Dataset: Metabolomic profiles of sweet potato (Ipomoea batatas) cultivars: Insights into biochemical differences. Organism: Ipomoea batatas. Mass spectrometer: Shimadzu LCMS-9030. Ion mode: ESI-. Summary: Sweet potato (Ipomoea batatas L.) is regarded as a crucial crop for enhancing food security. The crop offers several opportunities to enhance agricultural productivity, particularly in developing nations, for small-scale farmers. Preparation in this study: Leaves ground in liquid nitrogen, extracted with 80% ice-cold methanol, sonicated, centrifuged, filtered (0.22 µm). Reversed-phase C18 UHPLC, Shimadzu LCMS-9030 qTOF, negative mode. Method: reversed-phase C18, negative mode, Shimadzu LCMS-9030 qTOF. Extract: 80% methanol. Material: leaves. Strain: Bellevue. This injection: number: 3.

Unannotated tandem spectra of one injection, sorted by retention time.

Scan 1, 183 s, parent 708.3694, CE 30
mz_values: [173.046, 174.049, 179.035, 180.038, 191.056, 191.148, 192.060, 353.088, 354.092]
intensity_values: [13, 4, 9, 3, 100, 3, 32, 23, 22]

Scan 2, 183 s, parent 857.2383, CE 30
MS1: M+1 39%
mz_values: [173.046, 179.035, 191.056, 251.057, 281.066, 341.089, 353.089, 383.099, 383.203, 383.232, 485.133, 503.141]
intensity_values: [4, 3, 44, 5, 6, 36, 64, 100, 4, 2, 15, 9]

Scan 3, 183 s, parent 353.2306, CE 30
mz_values: [127.040, 135.045, 161.024, 173.045, 179.035, 191.056]
intensity_values: [4, 12, 2, 7, 3, 100]

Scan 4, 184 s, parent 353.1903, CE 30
mz_values: [127.040, 135.045, 161.024, 173.046, 179.035, 191.056]
intensity_values: [4, 11, 2, 7, 4, 100]

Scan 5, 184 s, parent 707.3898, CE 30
mz_values: [173.045, 179.035, 191.056, 353.088]
intensity_values: [12, 10, 100, 33]

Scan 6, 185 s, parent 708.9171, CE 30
mz_values: [173.045, 174.049, 175.049, 179.035, 180.038, 181.039, 191.056, 192.060, 193.061, 353.088, 354.091, 355.094]
intensity_values: [10, 3, 3, 7, 3, 3, 100, 35, 26, 24, 22, 23]

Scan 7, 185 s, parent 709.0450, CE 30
mz_values: [173.045, 174.048, 179.035, 180.037, 191.056, 191.135, 191.148, 192.060, 193.061, 353.088, 354.092, 355.094]
intensity_values: [12, 5, 11, 4, 100, 3, 3, 33, 26, 19, 19, 23]

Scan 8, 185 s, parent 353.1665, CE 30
mz_values: [111.045, 127.040, 135.045, 173.046, 179.035, 191.056]
intensity_values: [2, 4, 10, 8, 4, 100]

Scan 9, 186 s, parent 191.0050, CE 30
mz_values: [108.021, 109.029, 111.045, 127.039]
intensity_values: [52, 100, 20, 44]

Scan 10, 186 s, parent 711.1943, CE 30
mz_values: [173.045, 175.052, 191.055, 192.059, 193.061, 354.092, 355.096, 356.095]
intensity_values: [52, 45, 100, 94, 88, 52, 40, 59]

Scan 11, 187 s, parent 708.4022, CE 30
mz_values: [173.045, 174.048, 179.035, 180.038, 191.056, 191.139, 191.150, 192.059, 353.089, 354.091]
intensity_values: [13, 3, 9, 3, 100, 3, 2, 30, 23, 21]

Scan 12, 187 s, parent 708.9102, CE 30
mz_values: [173.045, 174.048, 175.051, 179.035, 180.038, 191.056, 191.137, 191.149, 192.059, 193.061, 353.088, 354.091, 355.094]
intensity_values: [13, 6, 3, 7, 4, 100, 3, 2, 43, 27, 20, 24, 26]

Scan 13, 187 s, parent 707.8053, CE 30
mz_values: [173.045, 174.049, 179.035, 180.038, 191.056, 191.139, 191.150, 192.059, 353.088, 354.092]
intensity_values: [14, 3, 8, 4, 100, 2, 2, 29, 26, 28]

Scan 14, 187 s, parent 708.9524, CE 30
mz_values: [173.045, 174.049, 175.049, 179.035, 180.037, 191.056, 191.136, 191.149, 192.060, 192.149, 193.060, 353.089, 354.092, 355.093]
intensity_values: [13, 5, 3, 10, 3, 100, 2, 3, 39, 2, 24, 21, 23, 19]

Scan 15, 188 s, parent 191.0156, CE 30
mz_values: [108.020, 109.029, 111.044, 127.039]
intensity_values: [100, 69, 32, 70]

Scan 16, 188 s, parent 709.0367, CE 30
mz_values: [173.046, 174.049, 179.035, 180.039, 181.041, 191.056, 191.135, 191.149, 192.059, 193.060, 353.088, 354.091, 355.093]
intensity_values: [12, 4, 9, 5, 3, 100, 3, 2, 37, 24, 23, 21, 22]

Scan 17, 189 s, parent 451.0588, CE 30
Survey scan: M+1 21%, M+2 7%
mz_values: [135.046, 173.046, 191.056]
intensity_values: [5, 6, 100]

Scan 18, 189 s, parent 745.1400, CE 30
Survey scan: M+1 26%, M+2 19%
mz_values: [191.057, 305.398, 375.073, 391.045]
intensity_values: [10, 2, 9, 100]

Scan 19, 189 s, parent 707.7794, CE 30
mz_values: [173.045, 174.049, 179.035, 180.038, 191.056, 191.152, 192.059, 353.088, 354.092]
intensity_values: [13, 4, 9, 3, 100, 2, 27, 27, 28]

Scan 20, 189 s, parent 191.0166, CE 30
mz_values: [108.021, 109.029, 111.044, 127.040]
intensity_values: [49, 100, 53, 98]

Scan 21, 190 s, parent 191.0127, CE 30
mz_values: [108.021, 109.028, 111.045, 127.039]
intensity_values: [56, 100, 46, 75]

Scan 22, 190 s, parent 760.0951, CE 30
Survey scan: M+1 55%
mz_values: [233.962, 275.974, 362.006, 364.025, 379.018, 405.998, 407.006, 408.014, 466.020, 518.053, 553.065, 598.062, 760.095]
intensity_values: [8, 17, 19, 17, 8, 6, 100, 46, 9, 7, 50, 95, 48]

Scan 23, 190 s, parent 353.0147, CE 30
mz_values: [111.045, 127.040, 135.045, 161.024, 173.045, 179.035, 191.056]
intensity_values: [2, 4, 14, 2, 9, 4, 100]

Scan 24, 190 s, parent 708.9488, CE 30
mz_values: [173.045, 174.048, 175.050, 179.035, 180.038, 181.039, 191.056, 191.128, 192.059, 193.061, 353.089, 354.092, 355.094]
intensity_values: [19, 5, 4, 10, 4, 2, 100, 2, 41, 24, 25, 25, 27]

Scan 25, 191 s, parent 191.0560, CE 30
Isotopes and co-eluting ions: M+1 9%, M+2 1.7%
mz_values: [108.021, 109.029, 111.044, 127.040, 191.058]
intensity_values: [41, 100, 40, 33, 75]

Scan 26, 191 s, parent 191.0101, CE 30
mz_values: [108.021, 109.029, 127.040]
intensity_values: [40, 100, 100]

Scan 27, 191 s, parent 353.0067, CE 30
mz_values: [127.040, 135.045, 161.024, 173.045, 179.035, 191.056]
intensity_values: [4, 14, 2, 8, 4, 100]

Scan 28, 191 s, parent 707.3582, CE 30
mz_values: [173.045, 179.035, 191.056, 353.088]
intensity_values: [15, 11, 100, 36]

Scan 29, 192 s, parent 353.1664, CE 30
mz_values: [111.045, 127.040, 135.045, 173.045, 179.035, 191.056]
intensity_values: [2, 4, 15, 9, 4, 100]

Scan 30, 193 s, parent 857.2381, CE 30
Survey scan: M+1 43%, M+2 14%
mz_values: [173.045, 179.033, 191.056, 251.056, 281.067, 341.087, 353.088, 383.100, 485.130, 503.136]
intensity_values: [3, 4, 71, 5, 6, 44, 73, 100, 12, 13]

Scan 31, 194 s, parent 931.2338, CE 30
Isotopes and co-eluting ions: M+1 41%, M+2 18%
mz_values: [125.026, 287.055, 289.071, 353.090, 407.079, 410.899, 425.087, 451.107, 577.137]
intensity_values: [13, 10, 25, 10, 19, 3, 66, 17, 100]

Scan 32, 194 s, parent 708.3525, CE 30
mz_values: [173.045, 174.049, 179.035, 180.038, 191.056, 191.139, 191.150, 192.059, 353.088, 354.092]
intensity_values: [17, 5, 11, 4, 100, 2, 2, 28, 29, 28]

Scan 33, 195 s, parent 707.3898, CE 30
mz_values: [173.045, 179.035, 191.056, 353.088]
intensity_values: [18, 12, 100, 39]

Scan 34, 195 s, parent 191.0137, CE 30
mz_values: [109.029, 127.040]
intensity_values: [100, 44]

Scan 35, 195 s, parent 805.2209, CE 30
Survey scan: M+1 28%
mz_values: [173.044, 191.056, 353.088, 402.315]
intensity_values: [19, 100, 96, 3]

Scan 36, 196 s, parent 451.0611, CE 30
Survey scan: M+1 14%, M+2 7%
mz_values: [135.048, 151.041, 165.019, 173.045, 179.036, 191.056, 191.784, 203.071, 205.050, 245.082, 289.072]
intensity_values: [3, 4, 3, 5, 4, 100, 3, 3, 6, 7, 14]

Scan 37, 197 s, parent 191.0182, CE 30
mz_values: [108.021, 111.009, 111.044, 127.039]
intensity_values: [100, 39, 37, 36]

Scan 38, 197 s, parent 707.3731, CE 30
mz_values: [173.046, 179.035, 191.056, 191.153, 353.088]
intensity_values: [16, 12, 100, 2, 40]

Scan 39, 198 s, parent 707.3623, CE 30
mz_values: [135.044, 173.045, 179.035, 191.056, 191.152, 353.088]
intensity_values: [2, 17, 13, 100, 2, 40]

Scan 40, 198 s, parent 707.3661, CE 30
mz_values: [135.045, 173.045, 179.035, 191.056, 191.140, 191.150, 353.088]
intensity_values: [2, 16, 13, 100, 2, 2, 40]

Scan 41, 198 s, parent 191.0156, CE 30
mz_values: [108.020, 109.030, 111.008, 127.041]
intensity_values: [75, 72, 100, 72]

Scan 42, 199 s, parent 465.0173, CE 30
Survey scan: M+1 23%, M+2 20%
mz_values: [179.036, 191.056, 192.997, 303.086, 375.066, 385.062, 401.435]
intensity_values: [9, 100, 76, 25, 9, 8, 6]

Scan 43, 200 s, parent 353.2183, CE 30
mz_values: [127.040, 135.045, 173.045, 179.035, 191.056]
intensity_values: [3, 13, 8, 5, 100]

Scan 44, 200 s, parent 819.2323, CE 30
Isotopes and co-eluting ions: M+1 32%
mz_values: [191.057, 353.090, 515.138, 625.145]
intensity_values: [100, 68, 14, 15]

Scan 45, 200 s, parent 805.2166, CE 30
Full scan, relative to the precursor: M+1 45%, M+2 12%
mz_values: [153.018, 165.018, 173.046, 179.056, 191.056, 221.068, 263.076, 327.071, 353.088, 463.090, 477.134]
intensity_values: [3, 14, 3, 7, 100, 5, 19, 8, 65, 6, 2]

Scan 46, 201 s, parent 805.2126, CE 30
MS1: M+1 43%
mz_values: [161.022, 165.019, 179.055, 191.056, 221.066, 263.078, 327.071, 353.089, 357.075, 463.088, 477.132]
intensity_values: [4, 17, 20, 100, 4, 25, 12, 65, 6, 5, 5]

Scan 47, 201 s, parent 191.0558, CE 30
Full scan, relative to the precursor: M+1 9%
mz_values: [118.104, 191.054]
intensity_values: [72, 100]

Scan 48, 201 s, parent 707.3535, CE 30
mz_values: [173.045, 179.035, 191.056, 191.135, 191.152, 353.089, 353.202]
intensity_values: [14, 11, 100, 3, 3, 39, 2]

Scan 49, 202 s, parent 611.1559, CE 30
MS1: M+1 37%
mz_values: [371.079, 401.086, 407.083, 431.096, 463.838, 491.118, 611.147]
intensity_values: [100, 84, 23, 39, 19, 28, 50]

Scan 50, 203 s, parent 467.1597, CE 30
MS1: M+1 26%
mz_values: [167.022, 191.054, 192.995, 354.734, 409.120, 423.719, 467.159]
intensity_values: [4, 6, 7, 3, 14, 2, 100]

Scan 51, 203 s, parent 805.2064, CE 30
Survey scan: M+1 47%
mz_values: [153.147, 161.045, 165.019, 179.057, 191.055, 221.066, 263.078, 301.035, 327.073, 353.088, 357.086, 463.087, 477.125, 805.210]
intensity_values: [12, 12, 94, 69, 79, 36, 100, 17, 93, 81, 22, 83, 19, 24]

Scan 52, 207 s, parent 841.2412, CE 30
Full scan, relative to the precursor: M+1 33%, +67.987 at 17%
mz_values: [191.056, 325.096, 353.088, 367.107, 517.121, 679.155]
intensity_values: [100, 13, 78, 23, 20, 57]

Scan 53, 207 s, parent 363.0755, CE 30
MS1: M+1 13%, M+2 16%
mz_values: [363.077]
intensity_values: [100]

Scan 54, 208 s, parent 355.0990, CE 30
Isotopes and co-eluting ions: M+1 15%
mz_values: [132.022, 160.017, 175.042, 191.055, 192.062, 193.061]
intensity_values: [15, 100, 52, 55, 28, 81]

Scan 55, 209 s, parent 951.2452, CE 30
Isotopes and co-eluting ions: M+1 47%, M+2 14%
mz_values: [119.840, 285.039, 679.146, 789.193, 951.247]
intensity_values: [3, 11, 12, 28, 100]

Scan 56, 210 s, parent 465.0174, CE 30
mz_values: [125.024, 137.024, 151.040, 165.018, 165.056, 166.027, 191.056, 192.996, 217.088, 235.098, 244.074, 259.096, 285.077, 303.087]
intensity_values: [12, 71, 8, 7, 10, 8, 100, 45, 9, 7, 20, 7, 15, 91]

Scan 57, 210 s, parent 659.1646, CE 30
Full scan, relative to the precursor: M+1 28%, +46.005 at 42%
mz_values: [191.054, 225.114, 305.070]
intensity_values: [6, 9, 100]

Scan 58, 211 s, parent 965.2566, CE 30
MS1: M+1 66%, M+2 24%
mz_values: [771.182, 803.205, 933.238, 965.243, 965.262]
intensity_values: [80, 28, 100, 72, 70]

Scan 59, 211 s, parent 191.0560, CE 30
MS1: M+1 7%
mz_values: [109.028]
intensity_values: [100]

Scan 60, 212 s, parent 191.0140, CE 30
mz_values: [111.045]
intensity_values: [100]

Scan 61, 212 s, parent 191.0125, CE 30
mz_values: [109.029]
intensity_values: [100]

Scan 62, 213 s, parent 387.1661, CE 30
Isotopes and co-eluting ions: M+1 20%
mz_values: [163.114, 387.167]
intensity_values: [100, 40]

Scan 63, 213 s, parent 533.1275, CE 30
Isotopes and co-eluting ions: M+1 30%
mz_values: [135.044, 161.023, 173.046, 179.035, 180.038, 189.040, 191.056, 197.046, 207.050, 209.053, 219.031, 303.003, 353.092, 371.099]
intensity_values: [38, 13, 73, 60, 17, 17, 100, 14, 31, 22, 19, 16, 19, 42]

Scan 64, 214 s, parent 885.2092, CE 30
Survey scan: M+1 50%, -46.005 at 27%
mz_values: [189.039, 207.051, 307.085, 369.083, 531.116, 531.241, 531.998, 723.188, 885.210]
intensity_values: [3, 5, 4, 42, 100, 4, 2, 4, 25]

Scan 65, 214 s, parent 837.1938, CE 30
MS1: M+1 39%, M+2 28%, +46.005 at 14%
mz_values: [305.070, 641.121]
intensity_values: [100, 3]

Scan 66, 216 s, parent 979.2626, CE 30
mz_values: [785.159, 785.190, 817.187, 947.251, 979.273]
intensity_values: [12, 80, 17, 14, 100]

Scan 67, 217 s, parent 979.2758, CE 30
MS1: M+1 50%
mz_values: [623.156, 785.078, 785.198, 817.220, 947.257, 958.922, 979.270]
intensity_values: [12, 7, 69, 10, 23, 9, 100]

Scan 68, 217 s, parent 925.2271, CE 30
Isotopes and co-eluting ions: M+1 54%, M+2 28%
mz_values: [299.077, 341.088, 375.131, 383.099, 435.093, 443.118, 461.130, 463.089, 477.106, 579.134, 597.143, 925.228]
intensity_values: [100, 65, 6, 29, 27, 45, 58, 87, 21, 26, 24, 71]

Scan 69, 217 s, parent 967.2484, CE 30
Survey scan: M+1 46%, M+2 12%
mz_values: [159.144, 281.064, 341.092, 383.101, 463.089, 485.132, 503.142, 621.152, 639.161, 787.207, 805.209, 867.193, 967.250]
intensity_values: [3, 8, 40, 92, 30, 34, 65, 20, 22, 17, 52, 8, 100]

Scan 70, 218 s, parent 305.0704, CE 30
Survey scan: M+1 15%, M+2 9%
mz_values: [135.080, 225.114]
intensity_values: [24, 100]

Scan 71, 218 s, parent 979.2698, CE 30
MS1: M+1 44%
mz_values: [785.198, 817.187, 817.218, 947.254, 979.273]
intensity_values: [80, 10, 15, 22, 100]

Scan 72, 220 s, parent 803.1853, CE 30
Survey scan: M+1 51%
mz_values: [173.047, 179.033, 191.056, 297.042, 353.090, 405.096, 423.111, 449.090, 467.100, 515.119, 623.142, 641.150, 803.187]
intensity_values: [11, 18, 30, 46, 99, 17, 27, 36, 18, 30, 32, 100, 77]

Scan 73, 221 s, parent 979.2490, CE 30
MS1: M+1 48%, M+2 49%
mz_values: [191.057, 281.014, 353.088, 625.142, 785.196, 817.216, 947.237]
intensity_values: [10, 3, 52, 100, 41, 6, 13]

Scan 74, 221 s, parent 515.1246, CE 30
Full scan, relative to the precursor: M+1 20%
mz_values: [133.028, 135.045, 161.024, 173.045, 179.035, 191.056, 255.065, 281.048, 297.077, 323.058, 341.064, 353.086, 471.154]
intensity_values: [8, 16, 100, 31, 47, 65, 7, 8, 17, 12, 7, 9, 13]

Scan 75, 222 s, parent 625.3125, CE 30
mz_values: [178.998, 255.030, 271.025, 299.020, 300.028, 300.147, 301.035, 445.077]
intensity_values: [4, 3, 5, 3, 100, 2, 16, 3]

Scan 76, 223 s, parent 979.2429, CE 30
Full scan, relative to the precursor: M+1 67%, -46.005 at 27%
mz_values: [191.055, 353.088, 625.143, 626.143, 693.167, 785.190, 817.224, 947.249, 979.239]
intensity_values: [12, 27, 100, 4, 3, 39, 8, 8, 14]

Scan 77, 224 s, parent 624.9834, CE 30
mz_values: [178.999, 271.025, 299.020, 300.028, 301.036, 445.079]
intensity_values: [5, 2, 3, 100, 16, 3]

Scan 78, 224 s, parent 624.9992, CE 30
mz_values: [178.998, 271.025, 299.020, 300.028, 301.036, 445.079]
intensity_values: [5, 3, 3, 100, 16, 3]

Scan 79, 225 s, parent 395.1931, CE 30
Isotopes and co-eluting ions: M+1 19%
mz_values: [170.900]
intensity_values: [100]

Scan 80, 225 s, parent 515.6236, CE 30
mz_values: [135.045, 155.034, 161.024, 162.027, 173.045, 174.048, 179.035, 180.038, 191.056, 192.059, 335.078, 336.081, 353.088, 354.091]
intensity_values: [17, 7, 16, 6, 100, 32, 73, 37, 45, 19, 7, 11, 13, 22]

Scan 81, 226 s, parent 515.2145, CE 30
mz_values: [135.045, 137.024, 155.035, 161.024, 173.045, 179.035, 191.056, 335.078, 353.088]
intensity_values: [27, 4, 9, 17, 100, 94, 53, 12, 22]

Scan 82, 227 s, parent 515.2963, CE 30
mz_values: [135.045, 137.024, 155.035, 161.024, 173.045, 179.035, 191.056, 335.078, 353.088]
intensity_values: [32, 4, 10, 17, 95, 100, 71, 10, 23]

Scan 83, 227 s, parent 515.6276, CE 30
mz_values: [135.045, 136.048, 155.035, 161.024, 173.045, 174.049, 179.035, 180.038, 191.056, 192.060, 335.077, 336.083, 353.089, 354.092]
intensity_values: [25, 9, 10, 15, 100, 32, 95, 48, 82, 29, 8, 9, 18, 23]

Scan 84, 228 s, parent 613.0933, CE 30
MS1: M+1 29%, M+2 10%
mz_values: [135.045, 173.046, 179.035, 191.056, 335.079, 353.088, 515.120, 516.128]
intensity_values: [5, 19, 19, 22, 4, 100, 53, 13]

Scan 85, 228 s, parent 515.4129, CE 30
mz_values: [135.045, 137.024, 155.035, 161.024, 173.045, 179.035, 191.056, 335.077, 353.088]
intensity_values: [33, 3, 8, 15, 79, 100, 92, 9, 23]

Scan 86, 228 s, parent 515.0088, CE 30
mz_values: [135.045, 137.024, 155.035, 161.024, 173.045, 179.035, 191.056, 335.077, 353.088]
intensity_values: [27, 3, 8, 13, 79, 100, 89, 9, 25]

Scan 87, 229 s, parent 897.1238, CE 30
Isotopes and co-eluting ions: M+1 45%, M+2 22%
mz_values: [301.036, 380.992, 515.121, 516.127]
intensity_values: [86, 100, 31, 6]

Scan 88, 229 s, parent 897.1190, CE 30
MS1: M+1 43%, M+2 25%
mz_values: [158.132, 301.035, 353.088, 380.993, 381.098, 515.121, 516.122]
intensity_values: [2, 94, 3, 100, 2, 25, 7]

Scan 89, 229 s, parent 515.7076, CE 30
mz_values: [135.045, 136.048, 155.035, 161.024, 162.028, 173.045, 174.049, 179.035, 180.038, 191.056, 192.059, 336.080, 353.089, 354.092]
intensity_values: [25, 11, 8, 10, 7, 85, 33, 100, 55, 96, 45, 9, 17, 28]

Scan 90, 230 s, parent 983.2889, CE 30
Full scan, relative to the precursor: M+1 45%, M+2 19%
mz_values: [467.160, 467.288, 515.120, 516.128]
intensity_values: [100, 4, 13, 4]

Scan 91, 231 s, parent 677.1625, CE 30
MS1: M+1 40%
mz_values: [173.045, 179.035, 191.056, 281.046, 323.055, 335.078, 341.066, 341.091, 353.090, 497.115, 515.119, 515.142, 516.124, 677.155]
intensity_values: [51, 19, 29, 21, 10, 19, 26, 49, 98, 8, 100, 70, 17, 17]
